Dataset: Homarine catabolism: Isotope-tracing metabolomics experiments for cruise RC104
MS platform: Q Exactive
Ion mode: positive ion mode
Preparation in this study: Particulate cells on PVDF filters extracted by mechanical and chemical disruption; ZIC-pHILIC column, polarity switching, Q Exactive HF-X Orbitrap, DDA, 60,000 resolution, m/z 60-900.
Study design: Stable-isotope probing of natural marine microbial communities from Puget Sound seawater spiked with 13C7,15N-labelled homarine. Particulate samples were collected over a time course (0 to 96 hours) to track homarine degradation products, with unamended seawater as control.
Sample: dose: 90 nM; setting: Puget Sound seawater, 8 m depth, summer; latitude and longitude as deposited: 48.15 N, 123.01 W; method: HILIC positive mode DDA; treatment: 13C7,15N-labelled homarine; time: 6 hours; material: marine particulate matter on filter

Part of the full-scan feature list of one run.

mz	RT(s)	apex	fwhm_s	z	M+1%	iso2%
217.0889	366	1.9e4	22	-	-	-
371.3267	366	1.9e4	69	-	-	-
138.0353	366	1.6e4	16	-	-	-
145.6204	367	5.7e4	22	-	-	-
102.0586	367	4.5e4	26	-	-	-
84.0482	367	3.8e4	12	-	-	-
240.1423	367	3.7e4	134	-	-	-
147.0796	367	3.6e4	21	-	-	-
142.0801	367	2.7e4	19	-	-	-
521.3582	367	2.5e4	11	-	-	-
215.0884	367	1.6e4	33	-	-	-
127.0868	367	1.5e4	9	-	-	-
216.0938	367	1.2e4	16	-	-	-
142.0684	369	5.5e4	25	-	-	-
147.0762	369	4.7e4	22	-	-	-
168.0574	369	3.6e4	23	-	-	-
160.0369	369	3.0e4	20	-	-	-
319.0545	369	3.0e4	82	-	-	-
293.8957	369	2.7e4	29	-	-	-
147.0826	369	2.4e4	21	-	-	-
195.1228	369	2.1e4	40	-	-	-
202.1220	369	1.7e4	23	-	-	-
260.1605	369	1.6e4	56	-	-	-
110.0604	369	1.4e4	29	-	-	-
99.0557	369	1.4e4	8	-	-	-
536.1655	369	1.4e4	83	-	-	-
229.1990	369	1.3e4	7	-	-	-
134.0965	370	2.3e4	26	-	-	-
60.0452	370	2.2e4	29	-	-	-
99.0921	370	1.1e4	48	-	-	-
203.1315	371	4.9e4	22	-	-	-
60.0645	371	4.9e4	55	-	-	-
219.0798	371	3.0e4	21	-	-	-
290.2688	371	2.6e4	26	-	-	-
100.0749	371	2.6e4	21	-	-	-
166.0724	371	1.7e4	17	-	-	-
99.0824	371	1.6e4	10	-	-	-
708.5113	371	1.3e4	37	-	-	-
85.0560	371	1.3e4	14	-	-	-
228.2322	371	1.2e4	24	-	-	-
119.0606	372	6.0e4	27	-	-	-
96.0449	372	4.4e4	27	-	-	-
146.1079	372	4.2e4	23	-	-	-
67.0424	372	3.3e4	10	-	-	-
93.0578	372	2.9e4	26	-	-	-
384.4027	372	2.2e4	73	-	-	-
138.0751	372	1.6e4	10	-	-	-
124.0772	372	1.5e4	24	-	-	-
288.2896	372	1.4e4	17	-	-	-
78.0344	372	1.3e4	30	-	-	-
127.0326	372	9.6e3	28	-	-	-
100.0857	374	4.4e4	26	-	-	-
343.2954	374	4.0e4	137	-	-	-
285.2001	374	4.0e4	123	-	-	-
134.1176	374	2.4e4	41	-	-	-
197.1115	374	2.3e4	25	-	-	-
126.0663	374	2.1e4	83	-	-	-
104.0373	374	2.0e4	34	-	-	-
131.1180	374	1.7e4	102	-	-	-
140.0107	374	1.5e4	54	-	-	-
192.1748	374	1.4e4	45	-	-	-
436.3420	375	1.9e4	64	-	-	-
124.0710	375	1.8e4	27	-	-	-
65.0267	375	1.5e4	27	-	-	-
180.1019	375	1.2e4	17	-	-	-
313.1433	375	1.1e4	32	-	-	-
427.1081	376	1.7e4	10	-	-	-
324.2168	376	1.3e4	22	-	-	-
199.1805	376	1.3e4	38	-	-	-
306.1811	376	1.3e4	18	-	-	-
94.5462	376	9.8e3	8	-	-	-
109.1015	376	8.8e3	78	-	-	-
179.1624	378	1.8e4	9	-	-	-
99.0760	378	1.7e4	26	-	-	-
392.2873	378	1.5e4	9	-	-	-
236.0731	378	1.3e4	11	-	-	-
108.0686	378	1.0e4	33	-	-	-
79.0423	378	9.0e3	36	-	-	-
493.3273	378	6.9e3	30	-	-	-
212.1493	380	2.7e4	33	-	-	-
138.0255	380	2.2e4	33	-	-	-
195.0879	380	1.8e4	57	-	-	-
136.0216	380	1.6e4	227	-	-	-
217.1588	380	1.2e4	8	-	-	-
262.1437	380	1.0e4	30	-	-	-
475.2970	380	7.8e3	21	-	-	-
450.1837	380	7.8e3	9	-	-	-
67.0298	380	7.3e3	24	-	-	-
102.0666	381	2.2e4	27	-	-	-
83.0561	381	1.8e4	25	-	-	-
184.1180	381	1.1e4	15	-	-	-
399.3946	381	9.5e3	16	-	-	-
168.1231	381	9.5e3	31	-	-	-
141.1128	381	8.4e3	5	-	-	-
200.0489	383	5.2e4	31	-	-	-
189.0734	383	3.7e4	31	-	-	-
121.0722	383	3.1e4	11	-	-	-
151.0965	383	1.3e4	34	-	-	-
117.0661	383	1.2e4	85	-	-	-
215.0892	383	1.2e4	62	-	-	-
398.3739	383	1.1e4	15	-	-	-
316.2846	383	1.1e4	8	-	-	-
232.9368	383	9.6e3	27	-	-	-
212.1645	383	7.1e3	17	-	-	-
137.1074	384	1.6e4	45	-	-	-
165.0622	384	1.1e4	15	-	-	-
165.1387	384	1.0e4	60	-	-	-
182.1176	384	8.9e3	43	-	-	-
179.0638	384	8.3e3	47	-	-	-
95.0444	384	8.1e3	24	-	-	-
367.3318	384	7.1e3	5	-	-	-
142.0802	386	1.2e4	11	-	-	-
126.0914	386	9.7e3	11	-	-	-
186.1125	386	7.8e3	57	-	-	-
158.1176	387	3.6e4	31	-	-	-
94.0531	387	9.9e3	19	-	-	-
123.0555	387	9.7e3	48	-	-	-
172.1525	387	9.6e3	68	-	-	-
88.0221	387	6.9e3	9	-	-	-
220.1180	388	1.6e4	22	-	-	-
247.1653	388	1.0e4	41	-	-	-
266.1599	388	9.7e3	15	-	-	-
181.0396	388	9.1e3	13	-	-	-
124.0953	388	9.0e3	39	-	-	-
217.1071	388	7.3e3	35	-	-	-
163.0753	388	7.2e3	9	-	-	-
121.0888	390	7.7e3	20	-	-	-
174.1853	390	6.9e3	79	-	-	-
110.0604	391	1.0e4	34	-	-	-
253.0931	393	1.1e4	21	-	-	-
156.1384	393	1.0e4	24	-	-	-
229.1991	393	9.5e3	27	-	-	-
244.1907	393	8.9e3	71	-	-	-
220.1697	393	8.8e3	38	-	-	-
202.1074	393	8.6e3	40	-	-	-
392.2875	393	8.2e3	43	-	-	-
188.0271	393	7.7e3	16	-	-	-
156.1133	393	7.2e3	13	-	-	-
335.0284	393	6.6e3	17	-	-	-
127.0868	394	1.0e4	80	-	-	-
125.0824	394	7.0e3	16	-	-	-
261.1209	395	2.2e4	56	-	-	-
218.1387	395	2.1e4	35	-	-	-
124.0412	395	2.0e4	48	-	-	-
420.3318	395	7.3e3	30	-	-	-
141.9547	395	7.0e3	7	-	-	-
182.1037	397	1.8e4	10	-	-	-
100.0794	397	1.2e4	10	-	-	-
258.2791	397	9.3e3	58	-	-	-
103.0506	397	6.6e3	19	-	-	-
181.1628	397	6.6e3	20	-	-	-
96.0642	398	9.1e3	40	-	-	-
242.1580	398	6.7e3	29	-	-	-
84.0580	400	3.1e4	19	-	-	-
156.1020	400	7.7e3	57	-	-	-
154.1339	400	6.7e3	24	-	-	-
73.0403	400	6.6e3	9	-	-	-
98.0605	401	7.1e3	16	-	-	-
101.0795	403	6.7e3	37	-	-	-
210.0502	404	2.4e4	26	-	-	-
167.0834	404	1.5e4	26	-	-	-
286.1860	404	9.5e3	19	-	-	-
249.0128	404	8.8e3	24	-	-	-
250.0426	404	8.7e3	34	-	-	-
103.0547	406	3.9e4	24	-	-	-
195.1229	406	1.3e4	31	-	-	-
187.1112	406	1.2e4	23	-	-	-
173.1303	406	9.8e3	17	-	-	-
181.0720	406	7.5e3	26	-	-	-
225.9368	407	2.7e4	26	-	-	-
192.1019	407	1.2e4	21	-	-	-
181.9858	407	1.1e4	31	-	-	-
202.2166	407	8.2e3	47	-	-	-
149.0598	407	7.6e3	36	-	-	-
107.0495	407	7.3e3	33	-	-	-
127.0504	407	7.2e3	21	-	-	-
213.1467	407	6.8e3	34	-	-	-
113.0712	407	6.7e3	43	-	-	-
150.1069	409	2.1e4	23	-	-	-
121.0780	409	1.0e4	16	-	-	-
140.9593	410	6.8e4	24	-	-	-
128.1311	410	3.2e4	26	-	-	-
352.0470	410	1.0e4	26	-	-	-
213.1015	410	8.3e3	20	-	-	-
237.0870	410	7.9e3	33	-	-	-
328.1570	410	6.8e3	8	-	-	-
258.9293	411	2.1e4	13	-	-	-
164.0352	411	1.8e4	21	-	-	-
124.0414	411	1.7e4	17	-	-	-
180.9518	411	1.7e4	23	-	-	-
241.9108	411	9.7e3	19	-	-	-
156.0850	411	7.3e3	21	-	-	-
225.2073	413	4.8e4	154	-	-	-
210.1336	413	2.1e4	29	-	-	-
156.9333	413	1.0e4	19	-	-	-
282.0053	413	8.8e3	13	-	-	-
142.0863	414	3.8e4	31	-	-	-
98.0717	414	3.0e4	10	-	-	-
193.0948	414	8.8e3	83	-	-	-
165.0758	418	1.9e4	24	-	-	-
162.1124	418	9.9e3	20	-	-	-
175.0017	418	9.2e3	14	-	-	-
158.0963	418	7.2e3	13	-	-	-
84.0450	418	7.1e3	47	-	-	-
159.0278	420	3.8e4	21	-	-	-
201.2074	420	8.2e3	34	-	-	-
138.0428	421	2.2e4	21	-	-	-
230.0594	421	1.6e4	21	-	-	-
143.0815	421	7.6e3	24	-	-	-
132.0656	421	7.4e3	24	-	-	-
128.1071	421	6.8e3	21	-	-	-
216.0665	421	6.6e3	33	-	-	-
150.0775	423	4.0e4	20	-	-	-
195.1226	423	1.0e4	14	-	-	-
146.0811	423	7.9e3	20	-	-	-
188.0244	423	7.2e3	52	-	-	-
227.1390	423	7.0e3	40	-	-	-
84.0814	423	6.6e3	18	-	-	-
144.0656	424	2.1e4	34	-	-	-
213.0945	424	9.0e3	13	-	-	-
139.0727	425	4.3e4	20	-	-	-
170.1176	425	1.0e4	17	-	-	-
226.2107	425	7.9e3	46	-	-	-
157.0833	427	3.2e4	21	-	-	-
176.1282	427	2.9e4	18	-	-	-
147.0877	427	2.5e4	21	-	-	-
162.1124	427	1.7e4	7	-	-	-
235.0804	427	1.4e4	95	-	-	-
84.0580	428	3.0e4	47	-	-	-
87.0559	428	1.2e4	30	-	-	-
141.1386	428	7.8e3	48	-	-	-
192.1455	428	7.5e3	14	-	-	-
169.0696	430	1.1e4	20	-	-	-
400.8873	430	7.1e3	11	-	-	-
228.0978	431	5.1e4	21	1	15	-
128.0695	431	1.6e4	7	-	-	-
196.0640	431	1.2e4	21	-	-	-
250.0798	431	1.1e4	23	-	-	-
240.1706	431	6.6e3	21	-	-	-
147.9837	433	9.4e3	74	-	-	-
213.0938	433	8.7e3	16	-	-	-
304.2844	433	6.7e3	28	-	-	-
324.1050	434	9.6e3	31	-	-	-
188.0261	434	9.3e3	54	-	-	-
330.2637	434	7.2e3	71	-	-	-
361.1604	435	4.9e4	23	1	20	-
162.1124	435	2.1e4	8	-	-	-
216.0437	435	8.0e3	15	-	-	-
198.1125	435	7.0e3	25	-	-	-
109.0764	437	3.6e4	25	-	-	-
147.9593	437	1.8e4	97	-	-	-
208.0969	437	1.6e4	25	-	-	-
88.1126	437	1.2e4	60	-	-	-
195.1223	437	1.1e4	32	-	-	-
93.0219	437	8.9e3	79	-	-	-
196.1081	438	1.1e4	27	-	-	-
147.0804	438	7.0e3	18	-	-	-
278.2112	438	6.9e3	8	-	-	-
229.1217	440	3.5e4	18	-	-	-
85.0515	440	8.9e3	24	-	-	-
111.0669	440	7.6e3	55	-	-	-
126.0527	440	7.3e3	56	-	-	-
270.1210	441	1.8e4	20	-	-	-
269.1132	441	1.3e4	20	-	-	-
338.1603	441	1.2e4	20	-	-	-
284.1321	441	1.2e4	21	-	-	-
197.0921	441	1.1e4	30	-	-	-
232.9631	441	1.0e4	27	-	-	-
184.9200	441	8.5e3	51	-	-	-
332.1856	441	7.3e3	20	-	-	-
213.1466	441	7.1e3	13	-	-	-
198.1237	441	6.9e3	11	-	-	-
181.1628	441	6.8e3	11	-	-	-
168.0689	441	6.8e3	45	-	-	-
151.1442	442	5.1e4	13	-	-	-
226.1074	442	1.5e4	44	-	-	-
206.0458	442	1.4e4	21	-	-	-
143.0396	442	1.1e4	39	-	-	-
157.0285	442	1.0e4	50	-	-	-
213.0941	442	9.6e3	20	-	-	-
340.1549	442	9.6e3	21	-	-	-
283.9047	442	9.1e3	17	-	-	-
286.3921	442	7.5e3	11	-	-	-
170.1175	442	6.7e3	14	-	-	-
233.0121	442	6.6e3	25	-	-	-
128.0698	444	3.4e4	18	-	-	-
311.1407	444	1.0e4	35	-	-	-
194.0813	444	8.0e3	13	-	-	-
244.9887	444	7.6e3	11	-	-	-
125.0823	444	7.4e3	17	-	-	-
84.0814	444	7.3e3	23	-	-	-
286.1416	445	2.8e4	28	-	-	-
182.1037	445	1.4e4	6	-	-	-
158.0943	445	1.3e4	24	-	-	-
223.0341	445	1.1e4	18	-	-	-
93.0344	445	6.9e3	30	-	-	-
201.0523	447	3.3e4	20	-	-	-
227.1026	447	2.6e4	20	-	-	-
168.9460	447	2.3e4	74	-	-	-
77.0734	447	2.2e4	18	-	-	-
329.2798	447	1.8e4	120	-	-	-
148.0968	447	1.7e4	26	-	-	-
180.1091	447	1.4e4	54	-	-	-
256.0590	447	1.2e4	68	-	-	-
160.9014	447	1.1e4	53	-	-	-
241.0818	447	1.0e4	13	-	-	-
288.1518	447	9.7e3	21	-	-	-
367.3317	447	6.7e3	37	-	-	-
168.0255	447	6.6e3	18	-	-	-
186.9440	448	3.4e4	23	-	-	-
251.1026	448	2.7e4	24	-	-	-
104.1074	448	1.6e4	44	-	-	-
301.1392	448	1.2e4	18	-	-	-
268.8933	448	1.1e4	36	-	-	-
185.0921	448	1.0e4	32	-	-	-
247.9066	448	1.0e4	47	-	-	-
136.9499	448	1.0e4	38	-	-	-
156.1496	448	9.8e3	25	-	-	-
134.0326	448	9.7e3	14	-	-	-
245.0161	448	8.0e3	23	-	-	-
170.1288	448	7.7e3	70	-	-	-
130.9666	448	7.5e3	45	-	-	-
146.0812	448	6.6e3	11	-	-	-
246.1448	449	1.8e4	63	-	-	-
196.0804	449	9.5e3	64	-	-	-
158.0812	449	9.5e3	80	-	-	-
175.1078	449	9.3e3	24	-	-	-
168.0656	451	2.1e4	19	-	-	-
234.9178	451	1.4e4	38	-	-	-
142.0517	451	1.0e4	25	-	-	-
143.0485	452	1.1e4	64	-	-	-
113.0476	452	8.9e3	27	-	-	-
223.0367	452	8.7e3	10	-	-	-
119.0834	454	5.6e4	8	-	-	-
141.1135	454	1.5e4	51	-	-	-
197.1285	454	1.4e4	95	-	-	-
150.1125	454	1.3e4	22	-	-	-
172.1526	454	7.9e3	12	-	-	-
213.1014	454	7.7e3	25	-	-	-
186.1125	454	6.7e3	10	-	-	-
160.0968	455	6.9e4	22	1	9	-
260.1241	455	1.8e4	30	-	-	-
176.0860	455	1.7e4	18	-	-	-
188.0271	455	9.1e3	27	-	-	-
129.1023	455	8.9e3	86	-	-	-
258.1563	455	7.0e3	27	-	-	-
259.1693	455	6.8e3	14	-	-	-
120.0657	455	6.7e3	14	-	-	-
162.1125	456	4.4e4	23	-	-	-
176.0658	456	1.1e4	15	-	-	-
116.0021	456	1.1e4	34	-	-	-
148.0345	456	9.4e3	45	-	-	-
95.0860	456	9.1e3	23	-	-	-
190.0499	456	8.2e3	15	-	-	-
114.0552	458	1.5e4	34	-	-	-
158.9861	458	1.4e4	43	-	-	-
215.0884	458	1.4e4	22	-	-	-
222.1124	458	9.0e3	41	-	-	-
133.0990	458	8.6e3	10	-	-	-
404.0320	458	7.9e3	14	-	-	-
246.1334	458	7.8e3	7	-	-	-
235.0903	458	7.6e3	17	-	-	-
132.1496	458	7.3e3	43	-	-	-
159.1038	458	6.6e3	11	-	-	-
257.1529	459	6.2e4	147	-	-	-
288.2894	459	9.6e3	10	-	-	-
220.1696	460	9.8e3	19	-	-	-
392.2876	460	9.7e3	22	-	-	-
94.5472	460	9.7e3	18	-	-	-
275.0909	460	8.8e3	48	-	-	-
118.2067	460	7.7e3	6	-	-	-
133.0973	460	7.7e3	44	-	-	-
111.0394	462	1.6e4	13	-	-	-
114.5586	462	1.5e4	19	-	-	-
130.9666	462	1.1e4	6	-	-	-
216.0585	462	9.0e3	8	-	-	-
261.1434	462	7.5e3	15	-	-	-
145.0721	463	2.1e4	12	-	-	-
110.0716	463	1.9e4	78	-	-	-
75.0560	463	1.7e4	57	-	-	-
212.0740	463	1.5e4	57	-	-	-
166.9802	463	9.4e3	70	-	-	-
292.9081	463	8.4e3	6	-	-	-
356.1913	463	7.4e3	12	-	-	-
158.1176	463	7.1e3	14	-	-	-
179.0048	464	6.8e4	16	-	-	-
189.1234	464	2.8e4	23	-	-	-
192.1231	464	2.7e4	25	-	-	-
101.0827	464	2.4e4	49	-	-	-
94.5460	464	1.5e4	60	-	-	-
168.0255	464	1.2e4	13	-	-	-
131.0816	464	1.1e4	19	-	-	-
244.1180	464	1.0e4	36	-	-	-
102.0666	464	8.5e3	15	-	-	-
162.1125	465	2.5e4	8	-	-	-
226.9365	465	1.6e4	27	-	-	-
145.0972	465	1.4e4	64	-	-	-
231.9291	465	1.2e4	27	-	-	-
101.0795	465	1.1e4	9	-	-	-
228.2322	465	1.0e4	23	-	-	-
